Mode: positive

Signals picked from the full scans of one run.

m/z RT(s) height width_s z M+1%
544.483 970 8.4e1 4 - -
491.427 970 7.6e1 4 - -
313.237 970 6.0e1 16 - -
664.671 970 6.0e1 3 - -
486.401 970 5.8e1 4 - -
655.562 970 5.4e1 4 - -
542.565 970 4.4e1 12 - -
431.331 970 3.7e1 9 - -
112.088 970 3.5e1 7 - -
536.172 970 3.3e1 7 - -
579.562 971 1.0e2 11 - -
463.402 971 8.1e1 9 - -
514.431 971 6.5e1 12 - -
448.380 971 6.0e1 3 - -
415.307 971 5.4e1 4 - -
676.675 971 5.1e1 5 - -
716.569 971 5.0e1 9 - -
568.575 971 1.1e2 8 - -
533.473 971 1.1e2 8 - -
507.461 971 9.7e1 14 - -
616.577 971 9.0e1 9 - -
626.545 971 8.9e1 4 - -
581.576 971 8.8e1 5 - -
543.451 971 7.9e1 4 - -
730.564 971 4.6e1 5 - -
483.427 972 1.0e2 6 - -
512.518 972 8.5e1 16 - -
638.653 972 6.8e1 5 - -
102.092 972 4.0e1 10 - -
459.352 972 9.7e1 7 - -
518.457 972 8.7e1 2 - -
642.574 972 8.2e1 5 - -
399.306 972 6.2e1 6 - -
555.452 972 6.0e1 4 - -
103.958 972 5.1e1 67 - -
745.576 972 3.8e1 4 - -
517.442 973 9.1e1 4 - -
589.541 973 8.6e1 6 - -
422.370 973 8.4e1 10 - -
449.379 973 7.9e1 3 - -
501.415 973 7.5e1 5 - -
670.590 973 6.9e1 5 - -
703.546 973 6.7e1 6 - -
619.597 973 6.0e1 3 - -
341.282 973 4.3e1 5 - -
597.605 973 3.8e1 3 - -
492.450 973 9.3e1 17 - -
490.425 973 8.1e1 16 - -
540.445 973 7.2e1 14 - -
623.620 973 5.5e1 6 - -
367.307 973 5.3e1 3 - -
523.491 974 9.7e1 6 - -
503.429 974 8.6e1 16 - -
650.649 974 7.9e1 14 - -
644.497 974 6.2e1 9 - -
471.372 974 5.8e1 7 - -
349.291 974 5.4e1 4 - -
577.395 974 5.4e1 5 - -
467.335 974 3.9e1 5 - -
686.194 974 3.6e1 7 - -
527.541 974 3.6e1 5 - -
684.211 974 3.0e1 12 - -
512.413 974 1.1e2 6 - -
636.632 974 9.7e1 5 - -
377.296 974 9.3e1 5 - -
591.561 974 9.2e1 12 - -
612.528 974 8.7e1 4 - -
659.522 974 8.2e1 5 - -
489.410 974 8.2e1 3 - -
319.301 974 6.9e1 3 - -
291.255 974 5.9e1 32 - -
516.447 974 5.5e1 4 - -
688.541 974 4.8e1 5 - -
665.565 974 4.6e1 6 - -
402.300 974 4.2e1 4 - -
243.882 974 4.2e1 7 - -
406.342 974 4.2e1 8 - -
625.639 974 3.7e1 5 - -
556.451 975 1.2e2 6 - -
532.473 975 1.1e2 3 - -
561.508 975 1.0e2 7 - -
557.461 975 9.4e1 3 - -
491.421 975 9.3e1 5 - -
411.353 975 8.4e1 3 - -
501.404 975 7.7e1 6 - -
481.441 975 7.7e1 5 - -
489.340 975 6.2e1 5 - -
474.393 975 5.8e1 5 - -
564.433 975 5.2e1 6 - -
621.435 975 4.7e1 6 - -
384.360 975 3.7e1 5 - -
141.961 975 3.2e1 5 - -
466.420 975 1.1e2 18 - -
366.319 975 1.0e2 16 - -
487.382 975 9.3e1 16 - -
593.574 975 9.1e1 5 - -
443.334 975 8.4e1 3 - -
635.600 975 8.3e1 2 - -
435.371 975 8.2e1 6 - -
512.523 975 7.1e1 4 - -
